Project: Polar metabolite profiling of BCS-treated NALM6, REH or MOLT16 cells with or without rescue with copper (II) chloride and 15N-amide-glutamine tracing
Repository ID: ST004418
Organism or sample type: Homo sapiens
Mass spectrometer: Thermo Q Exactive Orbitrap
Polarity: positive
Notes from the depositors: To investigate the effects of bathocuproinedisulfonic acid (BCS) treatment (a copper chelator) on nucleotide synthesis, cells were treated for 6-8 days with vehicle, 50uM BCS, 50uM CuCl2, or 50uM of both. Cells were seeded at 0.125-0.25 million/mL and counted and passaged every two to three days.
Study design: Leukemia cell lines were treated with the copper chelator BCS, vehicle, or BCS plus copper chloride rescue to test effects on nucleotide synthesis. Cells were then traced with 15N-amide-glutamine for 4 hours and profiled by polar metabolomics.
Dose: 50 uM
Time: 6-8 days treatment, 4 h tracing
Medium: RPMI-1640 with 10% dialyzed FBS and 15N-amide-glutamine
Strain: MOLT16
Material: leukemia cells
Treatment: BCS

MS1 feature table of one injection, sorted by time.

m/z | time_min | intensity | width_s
345.104 | 9.79 | 1.9e5 | 15
298.095 | 9.79 | 1.7e5 | 16
760.578 | 9.79 | 1.4e5 | 15
270.102 | 9.79 | 1.2e5 | 10
309.226 | 9.79 | 1.2e5 | 15
172.141 | 9.79 | 1.1e5 | 27
214.032 | 9.79 | 1.0e5 | 15
172.072 | 9.79 | 9.0e4 | 7
264.047 | 9.79 | 7.9e4 | 15
116.034 | 9.82 | 4.0e5 | 7
73.076 | 9.82 | 1.2e5 | 10
157.061 | 9.82 | 1.0e5 | 18
136.064 | 9.84 | 1.3e5 | 26
142.061 | 9.84 | 1.1e5 | 18
222.097 | 9.84 | 1.0e5 | 9
150.086 | 9.84 | 9.7e4 | 9
430.000 | 9.84 | 8.7e4 | 13
308.089 | 9.87 | 4.0e5 | 10
149.095 | 9.87 | 2.0e5 | 21
200.184 | 9.87 | 1.2e5 | 56
139.087 | 9.87 | 1.1e5 | 16
210.135 | 9.87 | 7.5e4 | 31
89.071 | 9.89 | 7.8e5 | 6
97.076 | 9.89 | 6.1e5 | 7
98.984 | 9.89 | 5.3e5 | 9
146.093 | 9.89 | 1.5e5 | 7
102.091 | 9.89 | 1.5e5 | 48
157.109 | 9.89 | 1.3e5 | 22
171.088 | 9.89 | 1.0e5 | 7
100.112 | 9.92 | 6.9e5 | 6
306.057 | 9.92 | 2.5e5 | 9
179.129 | 9.92 | 1.1e5 | 25
491.090 | 9.92 | 1.0e5 | 6
237.164 | 9.92 | 1.0e5 | 25
328.123 | 9.92 | 8.0e4 | 18
309.078 | 9.94 | 1.4e5 | 10
202.071 | 9.94 | 7.7e4 | 7
437.091 | 9.97 | 4.9e5 | 10
118.079 | 9.97 | 4.7e5 | 13
345.033 | 9.97 | 4.0e5 | 10
584.144 | 9.97 | 3.3e5 | 7
530.055 | 9.97 | 2.7e5 | 19
543.027 | 9.97 | 2.6e5 | 19
475.094 | 9.97 | 2.3e5 | 12
560.077 | 9.97 | 1.9e5 | 12
367.015 | 9.97 | 1.8e5 | 7
376.025 | 9.97 | 1.7e5 | 10
155.011 | 9.97 | 1.5e5 | 21
570.128 | 9.97 | 1.3e5 | 9
176.962 | 9.97 | 1.3e5 | 10
279.081 | 9.97 | 1.1e5 | 13
716.153 | 9.97 | 1.0e5 | 9
140.011 | 9.99 | 7.3e5 | 12
261.071 | 9.99 | 6.8e5 | 9
322.088 | 9.99 | 6.0e5 | 10
280.135 | 9.99 | 5.0e5 | 9
420.331 | 9.99 | 4.9e5 | 19
454.118 | 9.99 | 4.8e5 | 9
296.130 | 9.99 | 4.5e5 | 22
135.081 | 9.99 | 3.6e5 | 10
139.123 | 9.99 | 3.5e5 | 13
164.067 | 9.99 | 3.1e5 | 34
721.502 | 9.99 | 2.8e5 | 6
461.358 | 9.99 | 2.4e5 | 13
448.047 | 9.99 | 2.3e5 | 10
444.379 | 9.99 | 2.0e5 | 15
72.044 | 9.99 | 2.0e5 | 6
475.047 | 9.99 | 1.9e5 | 9
315.079 | 9.99 | 1.8e5 | 6
760.578 | 9.99 | 1.6e5 | 32
680.474 | 9.99 | 1.6e5 | 9
262.091 | 9.99 | 1.5e5 | 7
460.203 | 9.99 | 1.4e5 | 183
194.085 | 9.99 | 1.3e5 | 10
175.072 | 9.99 | 1.3e5 | 19
270.044 | 9.99 | 1.2e5 | 13
378.067 | 9.99 | 1.2e5 | 12
175.090 | 9.99 | 1.0e5 | 35
315.173 | 9.99 | 1.0e5 | 18
602.156 | 10.02 | 6.0e5 | 13
321.044 | 10.02 | 4.2e5 | 13
277.054 | 10.02 | 2.7e5 | 9
350.087 | 10.02 | 2.7e5 | 18
250.998 | 10.02 | 2.2e5 | 10
158.165 | 10.02 | 1.7e5 | 31
163.133 | 10.02 | 1.4e5 | 76
190.049 | 10.02 | 1.4e5 | 46
409.010 | 10.02 | 8.3e4 | 9
301.052 | 10.04 | 2.3e5 | 16
272.979 | 10.04 | 2.2e5 | 15
187.024 | 10.04 | 2.1e5 | 18
216.985 | 10.04 | 1.9e5 | 15
143.034 | 10.04 | 1.6e5 | 18
511.096 | 10.04 | 1.6e5 | 9
137.071 | 10.04 | 1.5e5 | 25
431.071 | 10.04 | 1.4e5 | 10
146.980 | 10.04 | 1.1e5 | 18
242.175 | 10.04 | 9.6e4 | 22
123.079 | 10.06 | 6.8e5 | 6
119.082 | 10.06 | 5.1e5 | 18
112.051 | 10.06 | 4.7e5 | 6
127.106 | 10.06 | 1.4e5 | 21
143.082 | 10.06 | 9.6e4 | 28
132.102 | 10.06 | 9.4e4 | 26
99.055 | 10.09 | 8.2e5 | 4
429.039 | 10.11 | 3.1e5 | 22
166.057 | 10.11 | 2.4e5 | 10
148.054 | 10.11 | 2.4e5 | 34
189.196 | 10.11 | 1.9e5 | 49
227.183 | 10.11 | 1.5e5 | 21
229.199 | 10.11 | 1.3e5 | 25
104.071 | 10.14 | 7.0e5 | 9
114.091 | 10.14 | 2.9e5 | 35
195.123 | 10.14 | 2.8e5 | 22
90.091 | 10.14 | 2.5e5 | 21
102.128 | 10.14 | 2.0e5 | 13
102.068 | 10.14 | 1.8e5 | 12
138.091 | 10.14 | 9.7e4 | 16
106.050 | 10.16 | 7.8e5 | 10
245.112 | 10.16 | 7.0e5 | 9
136.062 | 10.16 | 6.7e5 | 53
244.190 | 10.16 | 5.7e5 | 9
205.082 | 10.16 | 4.4e5 | 9
280.102 | 10.16 | 2.4e5 | 22
192.087 | 10.16 | 2.2e5 | 18
430.028 | 10.16 | 2.1e5 | 9
90.055 | 10.16 | 1.9e5 | 10
177.087 | 10.16 | 1.4e5 | 18
143.045 | 10.16 | 1.4e5 | 62
110.057 | 10.16 | 1.4e5 | 13
325.042 | 10.16 | 1.2e5 | 7
279.070 | 10.16 | 1.2e5 | 32
425.040 | 10.16 | 9.6e4 | 12
163.076 | 10.16 | 7.1e4 | 10
320.107 | 10.19 | 7.2e5 | 7
228.195 | 10.19 | 7.0e5 | 9
122.097 | 10.19 | 7.0e5 | 22
72.044 | 10.19 | 6.9e5 | 9
625.111 | 10.19 | 5.6e5 | 7
384.093 | 10.19 | 5.6e5 | 7
310.112 | 10.19 | 5.3e5 | 9
209.077 | 10.19 | 5.1e5 | 18
221.077 | 10.19 | 4.7e5 | 7
178.071 | 10.19 | 4.6e5 | 9
308.097 | 10.19 | 4.4e5 | 9
321.052 | 10.19 | 4.2e5 | 9
160.061 | 10.19 | 3.9e5 | 7
405.008 | 10.19 | 3.5e5 | 10
262.102 | 10.19 | 3.5e5 | 6
450.017 | 10.19 | 3.4e5 | 12
358.096 | 10.19 | 3.2e5 | 4
203.067 | 10.19 | 3.2e5 | 10
652.050 | 10.19 | 3.1e5 | 9
335.057 | 10.19 | 3.0e5 | 6
366.082 | 10.19 | 2.9e5 | 7
248.076 | 10.19 | 2.9e5 | 6
615.150 | 10.19 | 2.8e5 | 7
352.099 | 10.19 | 2.7e5 | 7
225.072 | 10.19 | 2.7e5 | 12
238.092 | 10.19 | 2.7e5 | 10
139.055 | 10.19 | 2.6e5 | 6
255.008 | 10.19 | 2.6e5 | 12
399.249 | 10.19 | 2.4e5 | 19
773.146 | 10.19 | 2.4e5 | 7
422.035 | 10.19 | 2.3e5 | 7
190.071 | 10.19 | 2.2e5 | 9
189.051 | 10.19 | 2.2e5 | 4
158.045 | 10.19 | 2.2e5 | 13
305.097 | 10.19 | 2.1e5 | 13
292.102 | 10.19 | 1.9e5 | 18
276.195 | 10.19 | 1.9e5 | 13
393.101 | 10.19 | 1.9e5 | 16
438.136 | 10.19 | 1.8e5 | 12
260.052 | 10.19 | 1.8e5 | 7
285.093 | 10.19 | 1.8e5 | 188
256.094 | 10.19 | 1.7e5 | 16
378.102 | 10.19 | 1.7e5 | 31
113.023 | 10.19 | 1.5e5 | 7
156.042 | 10.19 | 1.4e5 | 6
270.102 | 10.19 | 1.4e5 | 109
118.050 | 10.19 | 1.3e5 | 12
170.118 | 10.19 | 1.2e5 | 16
292.113 | 10.19 | 1.2e5 | 24
147.092 | 10.19 | 1.2e5 | 41
309.226 | 10.19 | 1.1e5 | 10
376.085 | 10.19 | 1.0e5 | 7
130.086 | 10.19 | 7.3e4 | 6
306.081 | 10.21 | 3.0e5 | 7
135.081 | 10.21 | 2.6e5 | 12
324.057 | 10.21 | 1.7e5 | 9
377.164 | 10.21 | 1.3e5 | 4
416.081 | 10.21 | 1.3e5 | 16
198.186 | 10.21 | 1.2e5 | 50
99.055 | 10.26 | 7.2e5 | 9
114.066 | 10.26 | 5.8e5 | 6
149.082 | 10.28 | 6.9e5 | 4
123.079 | 10.28 | 4.6e5 | 9
138.066 | 10.28 | 2.2e5 | 19
284.069 | 10.31 | 8.1e5 | 6
152.082 | 10.31 | 1.8e5 | 9
304.065 | 10.33 | 8.0e5 | 25
340.086 | 10.33 | 7.7e5 | 16
420.097 | 10.33 | 7.2e5 | 6
365.067 | 10.33 | 7.0e5 | 12
445.097 | 10.33 | 6.7e5 | 6
266.086 | 10.33 | 6.5e5 | 24
129.018 | 10.33 | 6.4e5 | 12
193.034 | 10.33 | 6.1e5 | 9
249.045 | 10.33 | 6.0e5 | 10
360.112 | 10.33 | 5.9e5 | 12
324.091 | 10.33 | 5.9e5 | 12
427.086 | 10.33 | 5.9e5 | 7
303.081 | 10.33 | 5.7e5 | 12
462.054 | 10.33 | 5.5e5 | 9
532.115 | 10.33 | 5.4e5 | 10
451.119 | 10.33 | 5.1e5 | 10
249.000 | 10.33 | 5.1e5 | 10
425.053 | 10.33 | 4.9e5 | 12
234.060 | 10.33 | 4.9e5 | 13
177.039 | 10.33 | 4.8e5 | 13
358.096 | 10.33 | 4.8e5 | 12
215.066 | 10.33 | 4.8e5 | 12
98.984 | 10.33 | 4.5e5 | 10
216.050 | 10.33 | 4.4e5 | 12
336.091 | 10.33 | 4.4e5 | 10
423.016 | 10.33 | 4.2e5 | 12
277.115 | 10.33 | 4.2e5 | 9
235.056 | 10.33 | 4.1e5 | 12
248.076 | 10.33 | 3.8e5 | 12
213.099 | 10.33 | 3.8e5 | 27
420.331 | 10.33 | 3.7e5 | 447
173.056 | 10.33 | 3.5e5 | 13
147.029 | 10.33 | 3.4e5 | 7
126.019 | 10.33 | 3.4e5 | 7
459.072 | 10.33 | 3.3e5 | 12
72.044 | 10.33 | 3.2e5 | 13
235.092 | 10.33 | 3.1e5 | 13
254.086 | 10.33 | 3.1e5 | 12
444.042 | 10.33 | 3.0e5 | 6
255.008 | 10.33 | 3.0e5 | 10
256.030 | 10.33 | 2.8e5 | 9
126.055 | 10.33 | 2.8e5 | 7
113.023 | 10.33 | 2.7e5 | 18
239.139 | 10.33 | 2.7e5 | 184
307.065 | 10.33 | 2.7e5 | 16
305.049 | 10.33 | 2.7e5 | 13
261.060 | 10.33 | 2.7e5 | 7
450.052 | 10.33 | 2.7e5 | 13
185.056 | 10.33 | 2.7e5 | 12
294.100 | 10.33 | 2.5e5 | 12
265.102 | 10.33 | 2.5e5 | 27
194.066 | 10.33 | 2.5e5 | 35
354.101 | 10.33 | 2.5e5 | 13
220.081 | 10.33 | 2.4e5 | 13
197.056 | 10.33 | 2.4e5 | 18
176.056 | 10.33 | 2.4e5 | 16
185.092 | 10.33 | 2.3e5 | 19
473.031 | 10.33 | 2.1e5 | 16
409.075 | 10.33 | 2.1e5 | 12
467.008 | 10.33 | 2.0e5 | 12
242.065 | 10.33 | 2.0e5 | 13
365.117 | 10.33 | 2.0e5 | 23
231.061 | 10.33 | 2.0e5 | 12
449.013 | 10.33 | 2.0e5 | 10
172.024 | 10.33 | 1.9e5 | 15
323.079 | 10.33 | 1.8e5 | 25
342.101 | 10.33 | 1.8e5 | 10
263.075 | 10.33 | 1.8e5 | 34
245.076 | 10.33 | 1.8e5 | 22
214.071 | 10.33 | 1.8e5 | 22
187.072 | 10.33 | 1.8e5 | 23
348.069 | 10.33 | 1.8e5 | 29
289.065 | 10.33 | 1.8e5 | 15
249.071 | 10.33 | 1.8e5 | 12
349.086 | 10.33 | 1.8e5 | 10
449.103 | 10.33 | 1.8e5 | 19
212.165 | 10.33 | 1.7e5 | 521
312.091 | 10.33 | 1.7e5 | 33
252.071 | 10.33 | 1.7e5 | 12
356.128 | 10.33 | 1.6e5 | 10
256.263 | 10.33 | 1.6e5 | 20
491.090 | 10.33 | 1.6e5 | 30
142.050 | 10.33 | 1.6e5 | 29
408.112 | 10.33 | 1.5e5 | 31
319.064 | 10.33 | 1.5e5 | 20
338.340 | 10.33 | 1.5e5 | 26
412.088 | 10.33 | 1.5e5 | 25
360.091 | 10.33 | 1.4e5 | 31
290.050 | 10.33 | 1.4e5 | 10
380.166 | 10.33 | 1.3e5 | 53
284.294 | 10.33 | 1.3e5 | 29
194.118 | 10.33 | 1.3e5 | 16
114.055 | 10.33 | 1.2e5 | 84
277.066 | 10.33 | 1.2e5 | 18
167.045 | 10.33 | 1.2e5 | 12
290.240 | 10.33 | 1.1e5 | 27
211.045 | 10.36 | 7.0e5 | 10
209.077 | 10.36 | 6.7e5 | 13
275.086 | 10.36 | 6.5e5 | 16
225.072 | 10.36 | 6.0e5 | 12
221.077 | 10.36 | 5.4e5 | 25
308.097 | 10.36 | 5.1e5 | 28
178.071 | 10.36 | 4.8e5 | 12
154.074 | 10.36 | 4.2e5 | 12
135.081 | 10.36 | 3.9e5 | 13
290.086 | 10.36 | 3.8e5 | 21
349.052 | 10.36 | 3.6e5 | 13
351.102 | 10.36 | 3.1e5 | 12
329.060 | 10.36 | 3.0e5 | 12
144.982 | 10.36 | 2.5e5 | 12
253.066 | 10.36 | 2.5e5 | 10
100.039 | 10.36 | 2.4e5 | 13
155.045 | 10.36 | 2.4e5 | 12
414.059 | 10.36 | 2.2e5 | 12
353.106 | 10.36 | 2.0e5 | 43
289.054 | 10.36 | 2.0e5 | 20
316.065 | 10.36 | 1.9e5 | 19
415.028 | 10.36 | 1.9e5 | 12
274.054 | 10.36 | 1.9e5 | 18
367.096 | 10.36 | 1.9e5 | 12
85.028 | 10.36 | 1.8e5 | 13
371.059 | 10.36 | 1.8e5 | 18
272.076 | 10.36 | 1.7e5 | 20
153.066 | 10.36 | 1.7e5 | 13
325.075 | 10.36 | 1.6e5 | 16
432.041 | 10.36 | 1.6e5 | 18
364.086 | 10.36 | 1.5e5 | 21
188.055 | 10.36 | 1.4e5 | 34
467.023 | 10.36 | 1.4e5 | 12
202.071 | 10.36 | 1.3e5 | 16
189.087 | 10.36 | 1.3e5 | 15
406.096 | 10.36 | 1.2e5 | 25
436.107 | 10.36 | 1.2e5 | 32
243.049 | 10.36 | 1.2e5 | 29
182.045 | 10.36 | 1.2e5 | 22
155.010 | 10.36 | 1.1e5 | 10
194.085 | 10.36 | 1.1e5 | 9
309.092 | 10.36 | 1.0e5 | 13
104.071 | 10.38 | 6.3e5 | 10
102.128 | 10.38 | 2.9e5 | 6
116.071 | 10.38 | 1.6e5 | 22
110.057 | 10.38 | 1.4e5 | 6
146.981 | 10.38 | 1.3e5 | 102
203.067 | 10.41 | 5.4e5 | 12
239.066 | 10.41 | 4.6e5 | 15
164.103 | 10.41 | 4.4e5 | 6
338.118 | 10.41 | 3.5e5 | 15
348.054 | 10.41 | 3.3e5 | 7
406.057 | 10.41 | 3.0e5 | 10
383.092 | 10.41 | 2.9e5 | 16
247.092 | 10.41 | 2.1e5 | 16
286.054 | 10.41 | 1.9e5 | 16
217.082 | 10.41 | 1.8e5 | 37
297.100 | 10.41 | 1.6e5 | 22
386.091 | 10.41 | 1.6e5 | 13
172.061 | 10.41 | 1.5e5 | 15
279.090 | 10.41 | 1.3e5 | 19
229.022 | 10.41 | 1.3e5 | 10
112.039 | 10.43 | 7.3e5 | 34
158.045 | 10.43 | 7.0e5 | 15
186.040 | 10.43 | 5.5e5 | 13
283.044 | 10.43 | 5.0e5 | 12
363.053 | 10.43 | 5.0e5 | 25
160.061 | 10.43 | 4.8e5 | 25
141.018 | 10.43 | 4.7e5 | 21
288.070 | 10.43 | 4.1e5 | 15
260.076 | 10.43 | 3.5e5 | 28
186.063 | 10.43 | 3.4e5 | 9
169.013 | 10.43 | 3.2e5 | 13
368.081 | 10.43 | 3.1e5 | 27
258.060 | 10.43 | 2.9e5 | 19
137.046 | 10.43 | 2.6e5 | 13
335.096 | 10.43 | 2.6e5 | 28
382.030 | 10.43 | 2.3e5 | 13
273.071 | 10.43 | 2.3e5 | 22
307.076 | 10.43 | 2.3e5 | 18
140.034 | 10.43 | 2.2e5 | 23
247.055 | 10.43 | 2.1e5 | 18
394.107 | 10.43 | 2.1e5 | 10
449.090 | 10.43 | 1.2e5 | 19
526.081 | 10.43 | 1.1e5 | 7
253.008 | 10.43 | 1.1e5 | 16
191.019 | 10.45 | 1.4e5 | 10
305.026 | 10.45 | 1.4e5 | 15
332.044 | 10.45 | 1.4e5 | 25
268.102 | 10.45 | 9.7e4 | 19
111.092 | 10.48 | 6.5e5 | 9
112.087 | 10.48 | 5.1e5 | 10
112.051 | 10.48 | 2.8e5 | 9
284.069 | 10.50 | 4.1e5 | 12
227.059 | 10.50 | 1.9e5 | 10
206.055 | 10.50 | 1.2e5 | 18
152.034 | 10.50 | 8.7e4 | 43
164.009 | 10.53 | 6.0e5 | 19
444.078 | 10.53 | 3.6e5 | 15
449.033 | 10.53 | 2.2e5 | 12
426.068 | 10.53 | 1.5e5 | 12
441.035 | 10.53 | 1.4e5 | 12
367.003 | 10.53 | 1.2e5 | 21
253.066 | 10.53 | 9.6e4 | 12
